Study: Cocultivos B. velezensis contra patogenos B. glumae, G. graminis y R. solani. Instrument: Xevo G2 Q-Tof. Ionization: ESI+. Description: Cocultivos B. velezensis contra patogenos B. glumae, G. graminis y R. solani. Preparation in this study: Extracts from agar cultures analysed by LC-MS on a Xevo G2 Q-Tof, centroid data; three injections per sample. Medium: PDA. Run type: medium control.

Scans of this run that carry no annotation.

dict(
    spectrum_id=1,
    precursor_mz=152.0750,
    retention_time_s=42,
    ions={65.041: 3, 77.041: 100, 78.040: 11, 79.057: 19, 80.052: 53, 81.059: 9, 82.069: 3, 93.060: 4, 94.067: 39, 95.073: 6, 96.083: 4, 106.067: 27, 107.075: 6, 108.046: 6, 122.062: 3, 124.081: 6, 134.063: 65, 135.067: 4}
)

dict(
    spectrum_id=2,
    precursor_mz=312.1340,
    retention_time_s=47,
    ions={94.043: 5, 97.029: 3, 110.036: 4, 119.038: 16, 136.065: 100, 137.049: 39, 137.071: 4, 280.108: 8}
)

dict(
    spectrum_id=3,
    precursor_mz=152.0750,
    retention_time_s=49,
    ions={70.067: 100, 77.041: 72, 79.056: 28, 80.052: 47, 81.011: 13, 81.060: 15, 82.045: 11, 82.067: 54, 85.044: 10, 94.067: 29, 95.060: 10, 96.011: 21, 106.067: 53, 107.049: 11, 110.039: 21, 113.037: 16, 134.062: 59, 135.037: 10}
)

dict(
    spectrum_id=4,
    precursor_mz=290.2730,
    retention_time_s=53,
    ions={88.078: 100, 89.079: 6, 91.056: 6, 95.052: 5, 103.058: 5, 112.043: 6, 118.090: 7, 119.036: 14, 119.053: 7, 122.080: 7, 126.091: 6, 127.038: 20, 136.064: 41, 136.081: 9, 158.996: 9, 182.157: 5, 183.068: 6, 242.251: 42}
)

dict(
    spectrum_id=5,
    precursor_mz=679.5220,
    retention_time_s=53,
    ions={100.114: 36, 111.044: 6, 182.159: 22, 209.169: 76, 210.154: 100, 211.158: 11, 226.196: 16, 227.183: 7, 228.165: 7, 326.286: 19, 336.238: 17, 435.340: 15, 436.332: 9, 452.361: 15, 453.357: 9, 552.453: 12, 661.503: 16, 679.519: 98}
)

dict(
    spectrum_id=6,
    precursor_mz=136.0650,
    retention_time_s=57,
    ions={67.035: 7, 77.044: 9, 91.051: 8, 91.059: 7, 92.027: 35, 94.038: 4, 94.046: 6, 95.060: 14, 107.054: 7, 107.063: 13, 108.069: 8, 109.055: 5, 109.079: 5, 110.040: 5, 119.038: 100, 120.035: 7, 120.045: 5, 136.065: 14}
)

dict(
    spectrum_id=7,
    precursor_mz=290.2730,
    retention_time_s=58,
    ions={118.089: 8, 119.038: 17, 136.065: 42, 137.068: 3, 145.053: 3, 228.235: 2, 242.251: 100, 243.253: 13}
)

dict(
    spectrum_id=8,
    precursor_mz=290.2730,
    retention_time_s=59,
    ions={118.090: 6, 119.039: 13, 136.065: 36, 137.069: 2, 242.251: 100, 243.254: 14, 272.255: 3}
)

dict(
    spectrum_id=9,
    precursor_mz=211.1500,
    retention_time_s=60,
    ions={70.068: 100, 71.071: 4, 72.047: 5, 86.098: 28, 98.062: 43, 110.063: 5, 112.027: 4, 113.108: 5, 114.094: 13, 125.069: 9, 126.081: 4, 137.071: 4, 138.130: 38, 153.069: 8, 154.076: 36, 155.157: 4, 183.152: 4, 211.148: 5}
)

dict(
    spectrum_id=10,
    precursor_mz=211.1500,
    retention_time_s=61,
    ions={68.052: 4, 70.068: 100, 72.047: 7, 85.043: 3, 86.099: 18, 96.083: 4, 98.063: 41, 110.063: 3, 112.031: 3, 114.095: 11, 125.074: 4, 138.131: 37, 139.132: 4, 153.069: 16, 154.076: 26, 155.156: 3, 183.145: 3, 211.150: 5}
)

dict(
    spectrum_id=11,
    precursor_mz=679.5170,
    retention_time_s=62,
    ions={100.115: 36, 182.157: 26, 209.168: 77, 210.153: 100, 211.155: 8, 226.196: 10, 227.182: 6, 326.285: 16, 336.233: 17, 337.224: 11, 343.311: 6, 435.338: 15, 436.332: 8, 452.366: 10, 453.356: 9, 552.455: 7, 661.508: 19, 679.518: 92}
)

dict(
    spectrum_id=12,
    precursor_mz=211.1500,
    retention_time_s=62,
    ions={70.068: 100, 71.070: 5, 72.047: 8, 80.052: 3, 86.099: 23, 98.062: 50, 110.062: 5, 114.095: 11, 125.074: 9, 126.082: 3, 127.087: 3, 137.074: 4, 138.131: 39, 139.132: 4, 153.070: 22, 154.076: 29, 155.079: 4, 183.153: 4}
)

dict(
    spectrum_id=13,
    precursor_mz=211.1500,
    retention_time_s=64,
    ions={70.068: 100, 71.071: 3, 72.047: 8, 86.099: 21, 95.073: 3, 98.062: 50, 99.063: 3, 110.062: 5, 112.029: 3, 114.094: 11, 126.081: 3, 137.074: 5, 138.131: 40, 139.133: 3, 153.068: 14, 154.076: 31, 155.082: 3, 211.147: 3}
)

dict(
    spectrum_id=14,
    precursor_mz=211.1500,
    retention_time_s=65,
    ions={70.068: 100, 71.070: 3, 72.047: 10, 82.069: 2, 86.099: 17, 96.080: 3, 98.062: 55, 108.082: 3, 110.062: 3, 114.094: 11, 125.074: 4, 137.078: 4, 138.131: 36, 139.134: 3, 153.069: 10, 154.077: 26, 183.152: 2, 211.148: 3}
)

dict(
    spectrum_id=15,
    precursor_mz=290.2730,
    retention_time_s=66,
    ions={118.090: 9, 119.037: 8, 136.065: 32, 242.251: 100, 243.256: 13, 272.259: 3, 290.271: 3}
)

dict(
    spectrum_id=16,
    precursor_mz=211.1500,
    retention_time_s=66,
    ions={68.052: 3, 70.068: 100, 71.071: 5, 72.047: 7, 82.069: 2, 86.099: 16, 96.084: 2, 97.042: 2, 98.063: 57, 99.067: 3, 110.062: 4, 114.095: 11, 125.074: 3, 137.075: 4, 138.131: 38, 139.134: 4, 153.069: 11, 154.076: 25}
)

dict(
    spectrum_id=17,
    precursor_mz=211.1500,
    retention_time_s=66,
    ions={70.068: 100, 71.069: 3, 72.048: 8, 86.099: 16, 98.063: 61, 99.067: 4, 110.062: 3, 114.094: 14, 125.076: 3, 126.083: 3, 127.089: 3, 138.131: 42, 139.134: 3, 153.069: 12, 154.076: 24, 155.083: 4, 183.153: 3, 211.149: 5}
)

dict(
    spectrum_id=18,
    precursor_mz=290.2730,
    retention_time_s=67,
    ions={118.089: 9, 119.038: 12, 120.084: 3, 136.064: 42, 242.251: 100, 243.254: 19}
)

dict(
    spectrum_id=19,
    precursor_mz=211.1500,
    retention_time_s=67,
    ions={68.053: 3, 70.068: 100, 71.071: 4, 72.047: 6, 82.067: 2, 86.099: 22, 98.062: 58, 110.062: 5, 114.094: 10, 126.083: 3, 137.074: 4, 138.131: 32, 139.137: 4, 153.069: 11, 154.077: 27, 155.160: 4, 167.067: 4, 211.148: 3}
)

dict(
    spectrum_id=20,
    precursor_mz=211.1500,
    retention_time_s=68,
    ions={70.068: 100, 71.072: 6, 72.048: 9, 86.100: 27, 94.064: 5, 96.080: 6, 98.062: 72, 110.064: 3, 112.030: 4, 114.093: 12, 126.081: 3, 137.071: 5, 138.131: 39, 140.051: 3, 153.069: 10, 154.076: 32, 155.080: 3, 183.151: 4}
)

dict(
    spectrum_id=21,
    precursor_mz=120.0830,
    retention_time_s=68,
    ions={65.040: 5, 77.041: 100, 78.043: 16, 80.052: 6, 91.057: 29, 93.058: 3, 93.069: 8, 94.046: 3, 95.055: 4, 96.046: 3, 102.040: 4, 103.057: 42, 104.060: 3, 106.072: 3}
)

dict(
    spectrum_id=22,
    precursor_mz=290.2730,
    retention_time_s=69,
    ions={57.073: 4, 88.078: 85, 89.083: 5, 91.055: 5, 94.044: 6, 103.057: 7, 105.073: 5, 109.054: 7, 118.066: 4, 118.086: 8, 119.038: 38, 120.084: 18, 133.062: 6, 136.064: 100, 150.058: 5, 152.104: 4, 242.251: 73, 243.255: 11}
)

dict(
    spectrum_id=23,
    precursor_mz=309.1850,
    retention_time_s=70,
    ions={88.028: 8, 91.057: 9, 105.073: 12, 119.036: 13, 120.080: 9, 121.084: 7, 132.049: 7, 136.065: 87, 145.062: 10, 147.065: 8, 149.103: 8, 168.081: 19, 196.099: 10, 198.134: 14, 209.876: 100, 210.878: 22, 227.888: 28, 280.105: 8}
)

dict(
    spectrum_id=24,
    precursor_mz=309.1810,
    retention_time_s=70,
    ions={108.036: 4, 119.036: 9, 120.085: 5, 136.066: 50, 165.056: 4, 167.084: 6, 168.081: 9, 182.100: 10, 192.874: 4, 196.099: 4, 198.130: 6, 209.875: 100, 210.883: 13, 211.879: 6, 227.886: 30, 228.895: 9, 229.895: 4, 280.090: 8}
)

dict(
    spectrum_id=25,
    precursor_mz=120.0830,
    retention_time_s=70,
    ions={65.039: 4, 66.043: 4, 77.041: 100, 78.038: 20, 79.046: 5, 80.052: 40, 90.051: 4, 91.057: 21, 92.053: 4, 94.034: 4, 96.044: 5, 102.044: 12, 103.056: 25, 104.059: 7, 106.068: 5}
)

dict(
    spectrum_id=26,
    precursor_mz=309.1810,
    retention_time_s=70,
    ions={91.059: 5, 96.047: 5, 119.038: 13, 134.099: 4, 136.065: 86, 136.091: 4, 137.067: 7, 165.146: 5, 168.084: 6, 179.072: 5, 179.152: 4, 181.047: 8, 192.872: 4, 196.097: 8, 209.876: 100, 210.877: 18, 227.882: 14, 227.896: 6}
)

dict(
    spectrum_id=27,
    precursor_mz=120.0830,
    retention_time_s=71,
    ions={65.041: 13, 75.021: 5, 77.040: 100, 78.039: 42, 79.045: 4, 80.054: 44, 81.059: 4, 91.057: 17, 92.022: 4, 94.071: 4, 95.059: 6, 96.080: 4, 102.049: 5, 103.055: 20, 104.054: 14, 106.069: 4, 117.064: 4, 118.071: 4}
)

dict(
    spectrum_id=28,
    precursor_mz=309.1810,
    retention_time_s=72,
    ions={91.054: 5, 96.048: 5, 109.068: 6, 119.040: 14, 120.085: 6, 136.065: 52, 137.051: 5, 137.067: 6, 192.875: 8, 196.089: 6, 208.091: 5, 209.878: 100, 210.881: 14, 211.876: 9, 227.888: 20, 228.885: 5, 250.906: 8, 276.029: 7}
)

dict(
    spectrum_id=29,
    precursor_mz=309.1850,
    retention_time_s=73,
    ions={119.037: 13, 123.095: 3, 136.064: 63, 137.066: 4, 152.069: 4, 178.087: 5, 190.947: 3, 196.101: 6, 198.933: 4, 199.114: 3, 209.877: 100, 210.861: 5, 210.881: 31, 211.876: 5, 227.892: 22, 245.901: 5, 268.915: 5, 280.110: 4}
)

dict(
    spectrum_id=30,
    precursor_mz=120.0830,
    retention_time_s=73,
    ions={65.037: 5, 65.043: 5, 77.040: 100, 77.066: 13, 78.002: 7, 78.036: 5, 78.054: 16, 80.054: 22, 91.057: 66, 92.057: 5, 92.064: 7, 95.049: 5, 102.050: 63, 103.058: 87, 106.069: 5, 108.073: 7, 118.067: 22}
)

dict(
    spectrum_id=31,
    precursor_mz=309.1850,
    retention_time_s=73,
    ions={94.041: 3, 96.046: 4, 103.059: 5, 119.046: 4, 136.063: 45, 154.072: 5, 162.060: 4, 164.068: 6, 169.112: 5, 192.138: 3, 196.093: 6, 209.877: 100, 210.879: 21, 211.876: 5, 227.888: 13, 228.888: 6, 229.893: 3, 270.903: 4}
)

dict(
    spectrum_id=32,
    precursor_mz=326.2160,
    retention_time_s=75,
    ions={168.084: 100, 169.088: 15, 170.098: 14, 209.877: 21, 212.147: 77, 213.151: 11, 227.888: 14, 282.148: 19, 283.153: 4, 326.216: 24}
)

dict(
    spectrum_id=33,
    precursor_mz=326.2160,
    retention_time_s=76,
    ions={125.026: 3, 168.083: 100, 169.088: 12, 170.101: 10, 209.876: 19, 212.148: 70, 213.152: 11, 227.886: 8, 282.152: 21, 283.158: 3, 326.216: 25}
)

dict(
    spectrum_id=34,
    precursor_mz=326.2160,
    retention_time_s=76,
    ions={125.026: 3, 156.073: 2, 167.074: 2, 168.084: 100, 169.088: 12, 170.098: 14, 171.099: 2, 209.877: 19, 210.876: 2, 212.147: 70, 213.151: 8, 227.888: 6, 282.149: 23, 326.215: 28}
)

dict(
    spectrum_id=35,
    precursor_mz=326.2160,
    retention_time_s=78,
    ions={94.069: 7, 128.110: 8, 168.084: 96, 169.077: 6, 169.089: 6, 170.096: 6, 170.123: 9, 198.112: 7, 209.876: 100, 210.876: 13, 212.147: 60, 213.150: 7, 225.894: 6, 227.887: 34, 228.887: 7, 245.891: 11, 282.149: 22, 326.215: 48}
)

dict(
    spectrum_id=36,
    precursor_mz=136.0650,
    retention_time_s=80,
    ions={77.015: 4, 91.057: 4, 92.027: 26, 92.044: 8, 94.028: 4, 94.042: 12, 94.067: 4, 95.058: 4, 98.987: 6, 98.997: 8, 107.053: 4, 108.084: 4, 109.056: 9, 119.040: 100, 120.037: 4, 136.065: 20}
)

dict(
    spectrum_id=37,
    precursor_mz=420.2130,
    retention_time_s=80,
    ions={95.072: 21, 117.069: 23, 120.085: 19, 143.078: 24, 146.065: 20, 147.063: 23, 174.041: 19, 174.051: 14, 174.056: 15, 178.092: 14, 186.094: 15, 196.100: 75, 210.075: 22, 261.077: 22, 295.112: 14, 309.178: 100, 321.151: 50, 359.172: 30}
)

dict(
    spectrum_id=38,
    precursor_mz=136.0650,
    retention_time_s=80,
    ions={65.013: 6, 65.018: 4, 67.053: 3, 68.031: 3, 77.041: 5, 79.057: 11, 80.979: 4, 82.046: 7, 91.051: 4, 92.027: 23, 92.043: 3, 93.034: 4, 94.042: 19, 105.056: 4, 119.038: 100, 121.079: 14, 122.096: 3, 136.065: 16}
)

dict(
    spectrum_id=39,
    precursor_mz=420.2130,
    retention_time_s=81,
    ions={86.099: 18, 120.084: 23, 122.065: 10, 134.055: 17, 146.059: 9, 154.089: 20, 164.110: 10, 166.057: 9, 173.062: 15, 174.055: 17, 174.092: 9, 196.099: 100, 200.069: 12, 263.181: 10, 266.188: 11, 309.185: 78, 310.686: 9, 332.027: 14}
)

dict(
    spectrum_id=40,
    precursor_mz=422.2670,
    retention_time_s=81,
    ions={102.050: 8, 103.053: 9, 138.091: 8, 154.083: 8, 155.092: 7, 157.064: 12, 170.161: 8, 178.087: 7, 195.107: 7, 196.100: 94, 197.099: 12, 214.063: 9, 224.101: 8, 258.053: 7, 263.181: 19, 309.183: 100, 365.831: 14, 422.268: 16}
)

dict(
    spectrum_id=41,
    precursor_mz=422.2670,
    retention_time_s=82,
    ions={81.073: 5, 93.069: 4, 115.052: 5, 132.049: 5, 144.079: 6, 146.066: 6, 154.090: 10, 160.070: 4, 196.097: 100, 197.101: 6, 207.111: 11, 233.046: 4, 263.179: 29, 264.183: 6, 309.182: 85, 310.185: 7, 346.118: 5, 422.264: 7}
)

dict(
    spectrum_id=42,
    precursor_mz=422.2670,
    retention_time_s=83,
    ions={83.017: 11, 93.068: 19, 111.043: 10, 120.086: 9, 136.042: 8, 136.063: 14, 152.058: 12, 154.089: 14, 170.053: 8, 179.070: 11, 196.098: 85, 207.073: 10, 263.177: 29, 291.169: 9, 309.184: 100, 310.184: 12, 331.150: 11, 422.264: 13}
)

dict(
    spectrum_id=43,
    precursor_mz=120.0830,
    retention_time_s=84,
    ions={51.025: 4, 65.041: 6, 77.041: 100, 78.037: 7, 78.048: 2, 80.053: 4, 91.057: 19, 92.057: 5, 92.064: 3, 93.046: 6, 93.071: 4, 94.061: 4, 94.070: 3, 103.058: 47, 104.052: 9, 106.066: 3, 117.059: 4, 118.076: 7}
)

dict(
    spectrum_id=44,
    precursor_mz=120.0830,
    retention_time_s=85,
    ions={65.044: 5, 76.030: 7, 77.041: 100, 77.090: 7, 78.040: 4, 78.046: 13, 80.054: 24, 81.047: 5, 81.073: 8, 91.057: 34, 92.061: 13, 93.059: 11, 102.044: 6, 103.055: 43, 104.062: 12, 106.069: 7, 117.063: 5, 120.085: 8}
)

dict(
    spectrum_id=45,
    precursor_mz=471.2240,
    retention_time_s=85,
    ions={55.056: 12, 86.101: 15, 91.059: 9, 111.046: 100, 120.086: 9, 129.056: 22, 150.056: 9, 169.086: 11, 184.036: 10, 187.099: 19, 191.071: 16, 211.145: 12, 227.093: 74, 227.142: 9, 245.142: 42, 267.124: 31, 413.187: 9, 471.227: 16}
)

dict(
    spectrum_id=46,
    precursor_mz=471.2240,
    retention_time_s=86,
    ions={67.058: 12, 83.050: 21, 86.104: 12, 98.098: 11, 101.066: 15, 111.047: 100, 129.058: 17, 143.077: 15, 151.076: 11, 169.090: 15, 187.098: 29, 211.144: 11, 227.093: 78, 227.151: 11, 228.101: 13, 245.151: 30, 267.133: 17, 268.130: 14}
)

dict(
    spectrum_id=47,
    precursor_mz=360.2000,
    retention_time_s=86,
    ions={77.041: 17, 79.057: 12, 103.057: 78, 104.064: 9, 105.072: 9, 107.051: 21, 121.067: 6, 131.052: 11, 133.068: 7, 136.066: 16, 168.083: 57, 169.090: 14, 170.096: 12, 212.147: 100, 213.154: 8, 214.153: 5, 316.130: 15, 360.195: 28}
)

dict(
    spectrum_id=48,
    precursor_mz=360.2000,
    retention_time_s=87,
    ions={77.041: 13, 79.057: 22, 91.058: 9, 103.058: 77, 104.038: 10, 104.059: 16, 107.052: 41, 131.053: 11, 136.062: 17, 168.083: 100, 169.074: 9, 169.093: 9, 170.101: 23, 212.148: 99, 213.149: 25, 215.109: 8, 316.136: 12, 360.200: 30}
)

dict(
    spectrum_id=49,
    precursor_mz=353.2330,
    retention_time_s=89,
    ions={79.057: 9, 98.066: 7, 105.073: 100, 117.071: 12, 130.069: 11, 133.067: 31, 136.068: 12, 144.081: 7, 154.069: 9, 156.081: 8, 167.066: 10, 176.129: 12, 181.081: 35, 182.080: 9, 199.128: 12, 209.065: 13, 209.079: 20, 209.881: 9}
)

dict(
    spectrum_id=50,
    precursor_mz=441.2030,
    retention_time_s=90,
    ions={73.087: 7, 84.047: 12, 86.102: 10, 91.060: 9, 116.055: 6, 124.080: 11, 125.025: 7, 136.044: 8, 142.128: 9, 151.091: 12, 180.074: 7, 212.070: 14, 213.059: 7, 240.090: 9, 242.121: 6, 264.125: 8, 282.138: 100, 283.140: 27}
)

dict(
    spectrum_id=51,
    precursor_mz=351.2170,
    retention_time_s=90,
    ions={65.039: 10, 103.057: 28, 105.073: 99, 107.051: 10, 115.057: 27, 117.073: 10, 120.083: 10, 124.090: 7, 130.073: 10, 133.069: 100, 136.070: 7, 138.058: 9, 161.062: 7, 167.081: 8, 168.079: 7, 209.878: 7, 220.982: 10, 233.080: 15}
)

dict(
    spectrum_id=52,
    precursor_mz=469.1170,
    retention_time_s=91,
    ions={86.098: 17, 107.053: 14, 109.095: 16, 110.059: 23, 117.059: 15, 120.086: 20, 130.069: 13, 149.105: 12, 170.124: 13, 187.101: 29, 200.091: 21, 206.087: 14, 210.773: 23, 222.065: 17, 258.075: 19, 263.083: 100, 291.156: 14, 348.166: 16}
)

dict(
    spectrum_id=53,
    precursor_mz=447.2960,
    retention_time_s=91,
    ions={89.026: 2, 93.072: 2, 103.056: 5, 107.047: 2, 120.090: 3, 121.029: 4, 130.065: 3, 146.105: 2, 149.026: 17, 168.079: 3, 170.078: 3, 193.054: 18, 231.112: 2, 292.079: 2, 341.074: 4, 349.168: 6, 349.826: 2, 447.297: 100}
)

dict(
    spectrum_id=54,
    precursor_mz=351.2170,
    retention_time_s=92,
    ions={79.056: 7, 91.060: 7, 103.056: 21, 105.073: 100, 106.075: 5, 109.062: 7, 115.057: 13, 117.071: 25, 120.083: 11, 131.089: 9, 133.067: 93, 134.077: 5, 144.083: 5, 157.099: 6, 161.063: 9, 171.070: 6, 197.098: 5, 209.885: 6}
)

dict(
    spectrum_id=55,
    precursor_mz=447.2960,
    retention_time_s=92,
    ions={78.991: 3, 86.099: 3, 109.031: 8, 120.078: 2, 121.030: 2, 133.069: 5, 149.025: 12, 150.096: 2, 165.079: 3, 193.055: 13, 194.058: 6, 237.091: 3, 330.822: 3, 336.162: 2, 347.831: 4, 351.214: 3, 363.197: 2, 447.298: 100}
)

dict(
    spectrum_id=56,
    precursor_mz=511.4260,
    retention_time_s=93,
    ions={86.099: 4, 88.115: 4, 100.115: 18, 111.047: 3, 126.968: 4, 152.146: 4, 166.110: 6, 170.157: 100, 171.164: 6, 182.155: 17, 198.153: 39, 199.153: 9, 209.169: 7, 210.151: 20, 211.157: 4, 212.128: 4, 302.126: 5, 314.279: 5}
)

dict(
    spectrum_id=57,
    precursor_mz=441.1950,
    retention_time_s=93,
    ions={91.059: 7, 130.073: 9, 135.086: 7, 136.043: 9, 136.078: 13, 144.084: 6, 144.093: 6, 146.070: 10, 148.027: 6, 168.070: 10, 196.074: 6, 214.077: 35, 226.077: 19, 245.043: 10, 282.136: 100, 283.137: 12, 311.142: 7, 351.216: 13}
)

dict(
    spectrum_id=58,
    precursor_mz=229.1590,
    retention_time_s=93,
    ions={70.065: 11, 79.056: 8, 91.058: 25, 94.078: 8, 114.057: 11, 115.056: 70, 116.061: 17, 129.072: 20, 130.070: 10, 141.059: 9, 146.062: 7, 151.035: 8, 167.060: 9, 168.075: 23, 181.070: 11, 182.088: 22, 183.096: 100, 184.097: 8}
)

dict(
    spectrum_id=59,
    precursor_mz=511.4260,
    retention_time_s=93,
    ions={86.103: 6, 88.115: 4, 100.112: 5, 111.047: 4, 127.038: 5, 140.078: 6, 152.147: 6, 170.159: 100, 171.163: 9, 182.154: 23, 182.166: 6, 198.153: 48, 199.153: 6, 209.166: 19, 210.156: 10, 211.155: 4, 275.218: 4, 314.289: 8}
)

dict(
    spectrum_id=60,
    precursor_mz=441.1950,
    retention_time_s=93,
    ions={79.055: 3, 107.048: 5, 125.026: 7, 127.039: 6, 128.109: 3, 137.057: 3, 166.048: 5, 169.075: 4, 170.099: 4, 170.116: 6, 170.144: 4, 194.121: 8, 196.064: 4, 214.071: 26, 215.080: 3, 282.136: 100, 283.141: 11, 301.817: 4}
)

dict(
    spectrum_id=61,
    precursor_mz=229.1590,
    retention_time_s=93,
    ions={91.058: 12, 115.058: 67, 116.056: 12, 117.061: 10, 128.069: 8, 129.070: 16, 139.048: 11, 140.055: 8, 142.068: 13, 151.035: 23, 154.067: 17, 156.079: 23, 165.075: 8, 166.069: 8, 169.071: 7, 183.098: 100, 184.083: 12, 185.037: 12}
)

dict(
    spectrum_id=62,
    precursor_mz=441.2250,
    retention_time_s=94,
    ions={86.098: 4, 110.062: 4, 122.028: 3, 124.045: 5, 125.025: 6, 128.036: 4, 139.041: 4, 141.105: 4, 152.107: 3, 196.064: 5, 212.122: 4, 214.074: 28, 215.080: 4, 226.073: 7, 282.138: 100, 283.140: 15, 284.141: 6, 347.815: 4}
)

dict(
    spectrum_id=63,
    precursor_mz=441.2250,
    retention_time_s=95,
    ions={70.065: 5, 115.044: 3, 120.085: 3, 122.062: 4, 125.028: 4, 128.036: 3, 150.057: 3, 164.069: 3, 167.072: 3, 194.114: 5, 196.063: 7, 214.075: 18, 226.074: 8, 240.094: 3, 282.136: 100, 283.141: 17, 347.827: 3, 423.091: 3}
)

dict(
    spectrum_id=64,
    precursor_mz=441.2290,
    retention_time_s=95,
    ions={86.099: 4, 120.084: 3, 122.062: 2, 125.028: 2, 126.025: 6, 128.038: 5, 140.037: 4, 180.065: 3, 208.062: 3, 208.105: 2, 214.077: 22, 225.167: 2, 226.071: 3, 226.083: 3, 268.055: 2, 282.137: 100, 283.142: 11, 347.822: 3}
)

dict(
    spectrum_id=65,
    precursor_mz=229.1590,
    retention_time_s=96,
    ions={81.028: 16, 84.050: 12, 105.997: 8, 115.056: 62, 117.072: 13, 127.051: 17, 128.064: 22, 129.079: 8, 139.057: 16, 142.067: 25, 144.045: 5, 149.921: 7, 153.076: 6, 156.088: 6, 168.075: 14, 183.095: 100, 189.076: 5, 197.064: 6}
)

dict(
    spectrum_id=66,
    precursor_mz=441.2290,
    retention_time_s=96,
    ions={79.058: 4, 86.096: 4, 111.051: 3, 120.081: 5, 125.028: 7, 126.057: 3, 163.068: 3, 168.067: 3, 170.117: 4, 194.123: 3, 197.072: 3, 208.062: 3, 214.074: 23, 226.074: 12, 240.094: 3, 264.129: 3, 282.137: 100, 283.139: 20}
)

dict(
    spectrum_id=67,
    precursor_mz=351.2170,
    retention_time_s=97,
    ions={82.075: 98, 95.013: 36, 103.060: 44, 105.076: 73, 112.988: 32, 115.054: 40, 120.086: 42, 132.079: 36, 133.066: 38, 136.059: 100, 169.106: 42, 188.078: 45, 204.114: 29, 209.883: 34, 221.936: 26, 264.006: 34, 280.107: 28, 282.815: 38}
)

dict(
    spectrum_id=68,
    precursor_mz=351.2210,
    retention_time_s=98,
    ions={117.075: 31, 120.083: 56, 125.051: 32, 132.046: 53, 136.064: 45, 136.081: 35, 140.055: 28, 140.071: 29, 144.044: 78, 155.071: 34, 168.926: 42, 178.986: 24, 185.121: 49, 206.115: 50, 214.077: 31, 238.161: 31, 250.123: 100, 252.078: 34}
)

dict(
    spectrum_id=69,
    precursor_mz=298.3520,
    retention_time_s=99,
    ions={88.024: 19, 115.056: 31, 116.056: 67, 123.063: 23, 130.064: 16, 130.073: 16, 136.064: 16, 141.074: 28, 149.946: 75, 153.053: 20, 158.193: 22, 159.193: 22, 167.067: 21, 185.075: 19, 186.222: 60, 191.088: 24, 200.927: 18, 298.355: 100}
)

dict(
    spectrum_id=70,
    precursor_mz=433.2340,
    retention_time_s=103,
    ions={103.057: 10, 105.073: 64, 106.080: 6, 107.053: 4, 120.087: 7, 131.080: 8, 133.067: 100, 134.070: 10, 161.063: 30, 188.069: 6, 188.091: 5, 189.057: 39, 190.088: 4, 202.089: 12, 247.079: 4, 256.138: 7, 274.148: 8, 424.995: 4}
)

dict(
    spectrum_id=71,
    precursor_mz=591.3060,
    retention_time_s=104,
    ions={138.054: 5, 152.033: 2, 170.045: 5, 206.116: 5, 233.126: 3, 251.142: 8, 252.124: 9, 267.098: 7, 319.199: 4, 334.172: 4, 365.208: 46, 366.214: 5, 380.183: 4, 444.248: 3, 462.262: 100, 463.267: 15, 545.305: 6, 591.306: 60}
)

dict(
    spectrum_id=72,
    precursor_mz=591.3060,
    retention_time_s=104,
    ions={170.047: 5, 206.121: 6, 233.130: 4, 251.141: 5, 252.128: 9, 267.101: 7, 319.205: 6, 347.219: 3, 365.207: 47, 366.215: 10, 444.258: 3, 461.268: 3, 462.263: 100, 463.265: 24, 545.295: 8, 573.293: 5, 574.298: 4, 591.305: 61}
)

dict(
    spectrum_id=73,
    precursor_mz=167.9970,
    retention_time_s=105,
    ions={70.067: 6, 77.039: 17, 80.052: 31, 81.055: 10, 90.037: 9, 92.051: 12, 93.054: 5, 105.058: 6, 108.006: 15, 109.013: 13, 110.019: 27, 128.063: 14, 129.057: 6, 134.062: 100, 135.016: 82, 135.928: 6, 136.022: 14, 166.066: 9}
)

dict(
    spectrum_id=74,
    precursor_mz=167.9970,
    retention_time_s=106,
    ions={77.042: 27, 80.051: 10, 81.063: 11, 89.949: 6, 94.969: 6, 108.003: 16, 109.013: 24, 110.009: 5, 110.023: 9, 115.052: 11, 124.020: 8, 129.076: 8, 134.060: 100, 135.016: 100, 135.064: 20, 136.019: 11, 136.028: 7, 154.072: 4}
)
